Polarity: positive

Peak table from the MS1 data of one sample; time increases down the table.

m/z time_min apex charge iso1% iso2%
100.011 12.53 1.3e1 - - -
415.224 12.53 1.1e1 - - -
335.265 12.54 2.7e1 - - -
556.443 12.54 2.2e1 - - -
151.964 12.54 6.1e0 - - -
433.257 12.55 1.4e1 - - -
111.520 12.56 3.1e1 - - -
245.884 12.56 1.3e1 - - -
128.951 12.57 2.0e1 - - -
186.967 12.58 3.4e1 - - -
100.017 12.58 1.3e1 - - -
363.316 12.58 7.1e0 - - -
169.983 12.58 6.1e0 - - -
149.028 12.59 2.5e1 - - -
241.890 12.59 2.1e1 - - -
451.359 12.60 2.3e1 - - -
185.989 12.60 6.1e0 - - -
514.428 12.60 5.8e0 - - -
468.397 12.61 3.2e1 - - -
124.959 12.61 7.0e0 - - -
102.129 12.62 8.1e0 - - -
394.341 12.62 6.1e0 - - -
144.992 12.62 1.0e1 - - -
102.510 12.62 6.1e0 - - -
137.964 12.63 9.3e0 - - -
113.016 12.64 2.6e1 - - -
145.956 12.64 1.8e1 - - -
101.510 12.64 1.1e1 - - -
523.370 12.65 4.3e1 - - -
335.254 12.65 2.3e1 - - -
489.261 12.65 2.0e1 - - -
100.955 12.65 6.1e0 - - -
523.362 12.66 3.3e1 - - -
489.270 12.68 2.1e1 - - -
113.019 12.69 2.5e1 - - -
113.967 12.70 3.5e1 - - -
149.029 12.70 1.9e1 - - -
468.391 12.71 4.0e1 - - -
491.280 12.71 2.2e1 - - -
130.968 12.71 1.4e1 - - -
471.251 12.71 1.4e1 - - -
495.392 12.71 1.2e1 - - -
313.923 12.71 1.0e1 - - -
338.293 12.72 2.6e1 - - -
430.321 12.72 1.7e1 - - -
565.212 12.74 1.5e1 - - -
111.978 12.74 1.3e1 - - -
482.422 12.74 1.2e1 - - -
380.331 12.74 9.1e0 - - -
473.346 12.75 3.5e1 - - -
567.218 12.75 6.1e0 - - -
182.970 12.76 3.4e1 - - -
165.989 12.76 1.8e1 - - -
556.447 12.76 1.6e1 - - -
186.973 12.77 3.5e1 - - -
223.990 12.77 2.3e1 - - -
517.377 12.78 2.0e1 - - -
130.010 12.78 7.1e0 - - -
509.296 12.79 4.2e1 - - -
385.296 12.79 3.3e1 - - -
117.963 12.79 1.3e1 - - -
100.013 12.79 1.2e1 - - -
408.372 12.79 1.8e1 - - -
140.952 12.79 1.1e1 - - -
243.887 12.80 2.1e1 - - -
128.953 12.80 1.5e1 - - -
142.993 12.80 1.5e1 - - -
526.427 12.80 1.0e1 - - -
184.989 12.81 5.2e1 - - -
563.200 12.81 1.4e1 - - -
490.257 12.81 7.1e0 - - -
363.315 12.82 3.0e1 - - -
158.007 12.82 9.5e0 - - -
182.963 12.83 3.0e1 - - -
158.003 12.83 8.1e0 - - -
385.303 12.84 3.9e1 - - -
565.211 12.84 1.4e1 - - -
364.340 12.84 8.1e0 - - -
407.338 12.84 2.5e1 - - -
101.009 12.84 8.1e0 - - -
223.994 12.85 2.7e1 - - -
483.120 12.85 7.1e0 - - -
380.337 12.85 7.1e0 - - -
112.521 12.86 2.7e1 - - -
408.358 12.87 2.2e1 - - -
335.268 12.87 1.8e1 - - -
438.390 12.87 1.3e1 - - -
101.512 12.87 1.0e1 - - -
130.973 12.88 1.0e1 - - -
144.985 12.89 1.0e1 - - -
113.017 12.90 2.6e1 - - -
385.296 12.90 3.8e1 - - -
394.349 12.90 2.2e1 - - -
114.021 12.90 1.0e1 - - -
465.215 12.90 6.1e0 - - -
158.965 12.91 4.0e1 - - -
112.517 12.91 2.7e1 - - -
241.888 12.91 2.7e1 - - -
112.972 12.92 8.4e0 - - -
101.069 12.93 1.1e1 - - -
102.133 12.93 5.6e0 - - -
114.016 12.94 6.1e0 - - -
140.999 12.95 2.9e1 - - -
489.273 12.95 1.2e1 - - -
137.962 12.95 9.1e0 - - -
124.964 12.95 7.1e0 - - -
186.972 12.95 3.5e1 - - -
810.561 12.95 6.1e0 - - -
145.957 12.97 1.8e1 - - -
873.521 12.97 1.4e1 - - -
284.919 12.97 1.2e1 - - -
186.982 12.98 2.6e1 - - -
491.271 12.98 2.2e1 - - -
142.991 12.98 1.2e1 - - -
143.966 13.00 3.7e1 - - -
182.967 13.00 3.2e1 - - -
363.313 13.01 2.2e1 - - -
451.165 13.01 6.1e0 - - -
101.011 13.01 1.0e1 - - -
339.288 13.01 6.1e0 - - -
473.340 13.02 2.5e1 - - -
435.259 13.02 2.4e1 - - -
128.956 13.02 1.6e1 - - -
117.967 13.04 1.4e1 - - -
101.073 13.04 1.3e1 - - -
491.179 13.05 1.6e1 - - -
100.013 13.05 1.6e1 - - -
256.922 13.05 1.2e1 - - -
509.300 13.06 2.8e1 - - -
711.456 13.06 1.6e1 - - -
590.418 13.06 1.2e1 - - -
571.484 13.06 7.1e0 - - -
110.020 13.07 3.6e1 - - -
263.243 13.07 2.2e1 - - -
570.466 13.07 2.1e1 - - -
165.990 13.07 2.0e1 - - -
531.405 13.08 3.0e1 - - -
243.891 13.08 2.7e1 - - -
424.355 13.08 9.8e0 - - -
417.241 13.09 4.1e1 1 37 -
113.969 13.09 2.8e1 - - -
158.963 13.10 3.5e1 - - -
873.522 13.10 1.2e1 - - -
137.969 13.11 1.1e1 - - -
149.020 13.11 7.1e0 - - -
417.249 13.12 4.9e1 - - -
186.977 13.12 3.7e1 - - -
145.957 13.12 1.9e1 - - -
183.966 13.12 6.3e0 - - -
241.891 13.12 3.0e1 - - -
100.963 13.12 7.1e0 - - -
335.255 13.13 1.1e1 - - -
182.971 13.14 4.2e1 - - -
101.507 13.16 1.2e1 - - -
493.185 13.16 1.1e1 - - -
491.170 13.17 2.6e1 - - -
137.975 13.17 1.6e1 - - -
590.419 13.17 1.0e1 - - -
570.476 13.19 1.0e1 - - -
145.962 13.20 1.8e1 - - -
100.960 13.21 6.1e0 - - -
112.968 13.22 6.1e0 - - -
282.919 13.22 6.1e0 - - -
243.889 13.23 3.0e1 - - -
241.886 13.23 2.5e1 - - -
101.075 13.23 1.6e1 - - -
138.978 13.23 1.1e1 - - -
124.960 13.23 8.1e0 - - -
241.892 13.23 2.1e1 - - -
145.956 13.23 1.8e1 - - -
491.283 13.24 4.2e1 - - -
488.164 13.24 8.1e0 - - -
591.090 13.25 1.0e1 - - -
114.014 13.25 9.1e0 - - -
155.967 13.25 6.1e0 - - -
515.180 13.25 5.1e0 - - -
141.959 13.26 2.9e1 - - -
100.013 13.26 1.6e1 - - -
101.509 13.26 1.1e1 - - -
527.436 13.26 7.1e0 - - -
223.991 13.27 2.4e1 - - -
536.187 13.27 2.0e1 - - -
538.198 13.27 1.2e1 - - -
108.965 13.27 6.1e0 - - -
473.275 13.28 2.8e1 1 21 -
158.965 13.28 2.7e1 - - -
112.519 13.28 2.8e1 - - -
290.610 13.28 2.7e1 - - -
115.969 13.28 2.1e1 - - -
570.465 13.28 1.3e1 - - -
541.191 13.29 2.8e1 - - -
263.241 13.29 1.9e1 - - -
137.970 13.29 1.0e1 - - -
149.030 13.29 8.1e0 - - -
554.458 13.29 5.1e0 - - -
435.262 13.30 2.6e1 - - -
917.521 13.30 1.8e1 - - -
128.952 13.30 1.4e1 - - -
335.268 13.30 1.2e1 - - -
100.957 13.30 6.1e0 - - -
